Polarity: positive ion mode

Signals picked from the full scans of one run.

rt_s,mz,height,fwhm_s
951,536.517,4.3e1,13
951,540.542,4.0e1,4
951,100.011,2.9e1,24
951,407.341,2.8e1,6
951,497.473,1.6e1,5
951,544.491,1.3e1,4
951,159.967,1.2e1,6
952,534.498,3.9e1,6
952,579.574,2.9e1,7
952,140.965,2.4e1,5
952,715.192,2.3e1,9
952,652.670,1.8e1,4
952,541.561,1.3e1,5
952,363.293,1.1e1,6
952,524.512,4.4e1,21
952,498.502,2.8e1,7
952,163.992,2.6e1,9
952,112.085,1.7e1,3
952,137.961,1.3e1,4
953,588.541,4.1e1,6
953,339.350,3.1e1,4
953,511.507,2.0e1,6
953,243.886,3.7e1,14
953,648.634,2.8e1,5
953,558.506,1.8e1,4
953,443.329,1.7e1,4
953,705.694,1.1e1,4
954,522.504,3.2e1,5
954,560.509,2.9e1,8
954,145.959,2.6e1,6
954,581.592,2.5e1,5
954,527.551,1.6e1,5
954,582.591,3.7e1,7
954,429.303,1.8e1,5
954,601.518,1.5e1,5
955,186.981,3.4e1,6
955,632.594,3.3e1,4
955,510.496,3.3e1,8
955,182.193,2.8e1,3
955,551.536,2.4e1,4
955,554.564,4.8e1,16
955,538.530,4.8e1,18
955,662.646,2.2e1,6
955,707.511,1.6e1,3
955,514.523,1.5e1,5
956,630.585,3.0e1,4
956,565.541,2.7e1,3
956,496.481,2.6e1,7
956,563.520,2.3e1,4
956,284.917,1.7e1,6
956,603.565,1.6e1,4
956,545.497,1.0e1,4
956,678.672,2.1e1,5
956,719.524,1.2e1,7
957,938.587,4.8e1,4
957,548.514,4.6e1,12
957,113.964,4.1e1,16
957,241.888,3.3e1,3
957,635.624,2.1e1,8
957,102.130,1.9e1,15
957,813.503,2.6e1,5
957,696.624,1.0e1,5
957,512.404,8.4e0,4
958,933.639,4.5e1,9
958,622.620,3.8e1,6
958,574.539,2.7e1,3
958,101.506,1.8e1,7
958,594.594,4.8e1,4
958,632.610,4.4e1,3
958,526.531,2.9e1,3
958,593.589,2.6e1,7
958,939.591,2.4e1,6
958,484.471,2.2e1,3
958,518.464,1.6e1,5
958,631.605,1.3e1,5
959,634.619,3.9e1,11
959,610.620,3.7e1,8
959,567.560,3.1e1,4
959,145.954,2.7e1,6
959,569.585,2.2e1,4
959,401.292,2.1e1,4
959,102.089,1.1e1,2
959,664.664,3.1e1,4
959,560.517,3.1e1,9
959,689.678,8.9e0,4
960,604.569,4.5e1,6
960,620.605,4.2e1,8
960,445.307,2.6e1,8
960,149.020,1.0e1,11
961,576.545,4.8e1,3
961,565.549,3.2e1,14
961,534.485,3.0e1,3
961,546.502,2.5e1,10
961,686.660,1.8e1,5
961,684.637,1.5e1,4
961,648.640,3.6e1,13
961,522.492,3.4e1,4
961,617.418,3.1e1,6
961,142.988,1.9e1,3
961,584.499,1.8e1,4
961,165.995,1.6e1,3
962,182.188,2.9e1,10
962,621.611,2.4e1,4
962,511.498,1.8e1,8
962,371.272,1.5e1,5
962,599.416,4.2e1,5
962,140.998,3.7e1,5
962,534.504,3.5e1,5
962,540.538,3.5e1,7
962,112.089,2.5e1,16
962,586.528,2.5e1,3
962,140.961,2.2e1,3
962,623.620,1.4e1,5
962,509.473,1.4e1,4
963,658.621,2.7e1,4
963,660.638,2.2e1,4
963,518.456,1.9e1,6
963,616.401,1.9e1,5
963,782.572,1.6e1,4
963,625.650,1.6e1,6
963,555.557,1.5e1,3
964,618.588,4.3e1,12
964,576.552,4.0e1,6
964,646.620,3.5e1,8
964,482.458,2.8e1,5
964,635.626,2.5e1,4
964,633.620,1.9e1,4
964,556.579,1.7e1,6
964,688.676,1.3e1,4
964,186.974,4.5e1,4
964,223.993,4.4e1,6
964,512.513,2.9e1,3
964,349.278,2.1e1,5
964,927.237,2.1e1,8
964,523.513,2.1e1,5
964,158.960,1.4e1,5
965,103.956,2.6e1,12
965,525.513,2.0e1,6
965,102.130,1.8e1,6
965,293.284,1.7e1,4
965,146.981,4.9e1,36
965,567.558,3.0e1,10
965,656.606,2.0e1,4
965,136.024,1.9e1,5
965,415.298,1.8e1,13
965,506.465,1.7e1,5
965,140.958,1.6e1,4
966,582.587,3.6e1,7
966,632.621,3.5e1,5
966,585.511,2.0e1,3
966,102.127,1.9e1,8
966,631.591,1.7e1,9
966,593.579,3.2e1,9
966,647.611,2.7e1,7
966,110.520,1.2e1,11
967,562.526,3.7e1,14
967,140.999,3.3e1,12
967,551.528,2.7e1,7
967,112.515,2.6e1,4
967,664.658,2.3e1,4
967,662.659,2.3e1,3
967,811.496,9.1e0,4
967,413.273,2.8e1,5
967,628.581,2.5e1,12
967,508.473,2.2e1,6
967,558.493,1.9e1,6
967,165.992,1.6e1,6
967,163.988,1.5e1,3
967,327.244,1.5e1,5
967,716.682,1.4e1,7
968,623.631,2.3e1,5
968,147.934,1.0e1,4
968,636.639,4.3e1,12
968,588.543,3.1e1,8
968,553.541,2.5e1,5
968,228.192,1.1e1,6
968,149.936,1.0e1,4
968,516.459,8.5e0,5
969,407.330,2.6e1,8
969,561.525,1.4e1,5
969,548.507,3.4e1,7
969,385.289,2.8e1,6
969,105.953,1.7e1,4
969,101.010,1.3e1,3
969,547.506,1.1e1,6
969,507.458,1.1e1,4
970,610.608,4.3e1,3
970,609.605,2.3e1,2
970,622.626,4.5e1,5
970,644.591,3.0e1,5
970,652.679,2.5e1,4
970,539.535,2.2e1,12
970,429.310,1.9e1,3
970,645.617,1.7e1,2
970,158.965,1.5e1,5
970,424.354,1.3e1,4
970,660.470,1.3e1,4
971,632.605,3.7e1,9
971,662.642,3.5e1,6
971,510.497,3.4e1,9
